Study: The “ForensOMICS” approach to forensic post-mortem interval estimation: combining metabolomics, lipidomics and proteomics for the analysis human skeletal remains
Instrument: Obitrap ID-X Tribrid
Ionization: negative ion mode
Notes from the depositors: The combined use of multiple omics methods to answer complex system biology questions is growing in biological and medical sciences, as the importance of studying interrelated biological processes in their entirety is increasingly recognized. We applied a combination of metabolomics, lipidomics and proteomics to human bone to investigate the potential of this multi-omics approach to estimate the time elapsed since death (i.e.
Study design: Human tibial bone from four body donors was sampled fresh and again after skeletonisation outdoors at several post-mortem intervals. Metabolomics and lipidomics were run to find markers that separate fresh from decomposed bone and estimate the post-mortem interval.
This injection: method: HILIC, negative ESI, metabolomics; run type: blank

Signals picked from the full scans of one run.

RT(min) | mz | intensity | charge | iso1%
1.77 | 421.030 | 2.3e4 | - | -
1.77 | 216.880 | 2.3e4 | - | -
1.77 | 354.086 | 2.2e4 | - | -
1.77 | 817.030 | 2.1e4 | - | -
1.77 | 157.872 | 2.1e4 | - | -
1.77 | 791.267 | 2.1e4 | - | -
1.77 | 377.058 | 2.1e4 | - | -
1.77 | 208.935 | 2.1e4 | - | -
1.77 | 639.035 | 2.0e4 | - | -
1.77 | 276.991 | 1.9e4 | - | -
1.77 | 476.999 | 1.8e4 | - | -
1.77 | 192.856 | 1.8e4 | - | -
1.77 | 657.211 | 1.8e4 | - | -
1.77 | 489.017 | 1.7e4 | - | -
1.77 | 678.085 | 1.7e4 | - | -
1.77 | 176.843 | 1.6e4 | - | -
1.77 | 442.977 | 1.5e4 | - | -
1.77 | 590.016 | 1.5e4 | - | -
1.77 | 451.023 | 1.5e4 | - | -
1.77 | 609.090 | 1.4e4 | - | -
1.77 | 434.991 | 1.4e4 | - | -
1.77 | 370.975 | 1.4e4 | - | -
1.77 | 508.345 | 1.3e4 | - | -
1.77 | 367.214 | 1.3e4 | - | -
1.77 | 477.133 | 1.3e4 | - | -
1.77 | 499.376 | 1.1e4 | - | -
1.77 | 513.165 | 1.1e4 | - | -
1.77 | 542.102 | 1.1e4 | - | -
1.77 | 226.995 | 1.0e4 | - | -
1.77 | 245.895 | 4.6e4 | - | -
1.77 | 655.067 | 3.8e4 | 1 | 63
1.77 | 406.976 | 3.6e4 | - | -
1.77 | 705.525 | 3.3e4 | 1 | 48
1.77 | 323.533 | 2.9e4 | - | -
1.77 | 287.150 | 2.9e4 | - | -
1.77 | 326.848 | 2.6e4 | - | -
1.77 | 271.001 | 2.6e4 | - | -
1.77 | 341.170 | 2.4e4 | - | -
1.77 | 190.859 | 2.3e4 | - | -
1.77 | 449.043 | 2.3e4 | 1 | 38
